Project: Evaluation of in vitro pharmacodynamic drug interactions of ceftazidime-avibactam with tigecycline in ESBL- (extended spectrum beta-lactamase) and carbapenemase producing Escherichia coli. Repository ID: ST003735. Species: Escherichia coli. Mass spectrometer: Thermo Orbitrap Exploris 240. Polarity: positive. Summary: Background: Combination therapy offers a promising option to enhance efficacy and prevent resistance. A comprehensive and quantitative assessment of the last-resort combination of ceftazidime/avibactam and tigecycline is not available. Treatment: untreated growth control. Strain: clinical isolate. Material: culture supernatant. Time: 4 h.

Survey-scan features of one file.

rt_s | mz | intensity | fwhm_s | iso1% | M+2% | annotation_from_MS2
60 | 671.4691 | 1.1e7 | 6 | 39 | 5 |
60 | 687.5006 | 1.1e7 | 6 | 38 | 7 |
60 | 413.2753 | 7.4e6 | 6 | 22 | - | C20H37N4O5+
61 | 328.2225 | 6.0e7 | 11 | 17 | 1 |
61 | 100.0755 | 3.3e7 | 5 | - | - |
62 | 245.1856 | 1.1e8 | 10 | 13 | 1 | C12H25N2O3+
62 | 279.1698 | 1.6e7 | 10 | 16 | - |
63 | 316.2226 | 1.6e7 | 16 | 16 | 2 |
63 | 116.0704 | 1.8e7 | 4 | - | - |
63 | 122.0809 | 1.3e7 | 22 | - | - |
65 | 100.0755 | 4.2e7 | 3 | - | - |
66 | 100.0755 | 4.1e7 | 6 | - | - |
70 | 100.0755 | 3.4e7 | 19 | - | - |
75 | 116.0704 | 2.0e7 | 6 | - | - |
75 | 122.0809 | 1.3e7 | 29 | - | - |
80 | 116.0704 | 1.8e7 | 3 | - | - |
82 | 116.0704 | 1.9e7 | 11 | - | - |
87 | 100.0756 | 2.5e7 | 4 | - | - |
89 | 251.1499 | 6.0e7 | 23 | 12 | - |
91 | 271.2013 | 3.9e7 | 4 | 13 | - | C14H27N2O3+
91 | 241.1545 | 1.6e7 | 5 | 11 | - | C12H21N2O3+
91 | 158.1173 | 1.4e7 | 5 | 8 | - |
91 | 332.3307 | 7.2e6 | 30 | - | - | C23H42N [M]+
92 | 257.1856 | 3.8e7 | 4 | 13 | - | C13H25N2O3+
93 | 305.1855 | 1.9e7 | 4 | 19 | 1 |
93 | 227.1388 | 1.8e7 | 4 | 12 | - | C11H19N2O3+
93 | 289.1579 | 9.7e6 | 4 | 13 | - |
94 | 274.2737 | 2.9e7 | 4 | 16 | - |
94 | 291.1699 | 1.4e7 | 4 | 21 | - | C16H23N2O3+
94 | 354.2383 | 8.3e6 | 5 | 20 | - | C18H32N3O4+
95 | 100.0755 | 7.3e7 | 5 | 5 | - |
96 | 246.2424 | 3.1e7 | 5 | 14 | - | C14H32NO2+
99 | 359.1808 | 9.1e6 | 5 | 14 | - | C16H27N2O7+
101 | 342.2018 | 1.6e8 | 4 | 16 | - | C16H28N3O5+
101 | 218.2112 | 3.8e7 | 4 | - | - |
101 | 356.2175 | 2.5e7 | 4 | 19 | - | C17H30N3O5+
101 | 255.1700 | 2.4e7 | 4 | - | - | C13H23N2O3+
101 | 321.1804 | 2.4e7 | 3 | 19 | - |
101 | 376.1861 | 2.1e7 | 4 | 20 | - |
101 | 118.0860 | 1.8e7 | 4 | 5 | 12 | C5H12NO2+
